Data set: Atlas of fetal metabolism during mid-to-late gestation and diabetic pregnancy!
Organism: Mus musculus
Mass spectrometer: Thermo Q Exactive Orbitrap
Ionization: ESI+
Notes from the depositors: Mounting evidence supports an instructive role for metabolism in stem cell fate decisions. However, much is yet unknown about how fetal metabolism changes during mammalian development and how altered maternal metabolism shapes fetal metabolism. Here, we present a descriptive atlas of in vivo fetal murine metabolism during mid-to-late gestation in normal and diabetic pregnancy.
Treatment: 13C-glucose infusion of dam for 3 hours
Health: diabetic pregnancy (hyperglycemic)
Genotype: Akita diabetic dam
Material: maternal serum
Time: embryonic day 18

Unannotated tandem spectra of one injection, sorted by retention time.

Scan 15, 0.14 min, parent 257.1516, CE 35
212.094 100

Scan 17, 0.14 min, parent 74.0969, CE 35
74.061 4
74.097 100

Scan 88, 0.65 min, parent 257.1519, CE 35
194.138 4
212.094 100

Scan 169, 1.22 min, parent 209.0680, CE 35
54.819 77
58.011 73
70.282 70
87.670 100
89.663 71
110.694 79

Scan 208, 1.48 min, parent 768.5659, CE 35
57.070 5
263.046 15
319.108 60
375.171 100

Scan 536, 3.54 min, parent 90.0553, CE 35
72.081 100
90.056 16

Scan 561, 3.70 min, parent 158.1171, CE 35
158.066 2
158.090 1
158.117 100
158.138 2
158.152 1
158.161 1
158.176 1

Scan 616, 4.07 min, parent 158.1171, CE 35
158.057 1
158.072 1
158.083 1
158.096 1
158.117 100
158.144 1
158.168 2

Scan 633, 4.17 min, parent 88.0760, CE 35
70.066 20
88.076 100

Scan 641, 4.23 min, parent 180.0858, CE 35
55.993 38
56.992 43
85.029 90
89.060 48
125.108 49
136.076 100
162.056 51

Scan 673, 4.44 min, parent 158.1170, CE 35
158.057 1
158.072 1
158.082 1
158.090 1
158.117 100
158.138 2
158.152 1
158.168 2

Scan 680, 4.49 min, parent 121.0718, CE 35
61.040 90
62.037 28
62.044 100
63.042 19
63.045 97
86.958 16

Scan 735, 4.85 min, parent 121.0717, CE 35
61.040 100

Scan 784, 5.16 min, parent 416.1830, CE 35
212.095 100

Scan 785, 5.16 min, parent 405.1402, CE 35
146.060 13
188.070 100
205.097 6

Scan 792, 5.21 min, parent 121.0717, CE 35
61.040 86
62.044 100
63.876 65
66.352 67
69.670 65
72.941 78
76.611 70
77.545 73
91.285 79

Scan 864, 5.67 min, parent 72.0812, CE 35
53.039 3
55.055 6
56.050 4
57.058 27
72.081 100

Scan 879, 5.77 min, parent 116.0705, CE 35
70.066 100
116.071 45

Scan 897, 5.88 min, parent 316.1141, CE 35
70.066 16
116.071 100

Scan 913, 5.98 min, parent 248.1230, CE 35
70.066 18
116.071 100

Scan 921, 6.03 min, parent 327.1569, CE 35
212.094 100

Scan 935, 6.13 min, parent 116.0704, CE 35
70.066 100
116.071 47

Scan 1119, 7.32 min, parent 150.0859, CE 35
86.051 58
87.055 17
103.078 6
133.060 100
150.086 9

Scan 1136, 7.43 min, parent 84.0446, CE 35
56.050 14
84.045 100

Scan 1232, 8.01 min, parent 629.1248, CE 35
255.046 5
271.077 6
289.087 7
315.066 100
412.104 5
424.104 5
456.092 7
514.099 18
629.125 22

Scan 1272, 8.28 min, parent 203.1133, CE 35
57.045 52
76.035 58
77.098 60
80.090 57
89.043 100

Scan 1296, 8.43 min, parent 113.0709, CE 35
68.050 52
69.070 52
70.066 100
86.072 58
93.939 42
94.054 43
96.081 41

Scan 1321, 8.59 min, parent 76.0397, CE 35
53.559 17
58.066 100
76.040 41

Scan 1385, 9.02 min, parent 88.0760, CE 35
72.081 100
80.629 14

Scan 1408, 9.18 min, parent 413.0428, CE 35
227.087 7
229.066 10
255.046 12
261.094 4
271.077 13
273.055 6
287.072 5
289.087 16
297.057 4
315.066 100
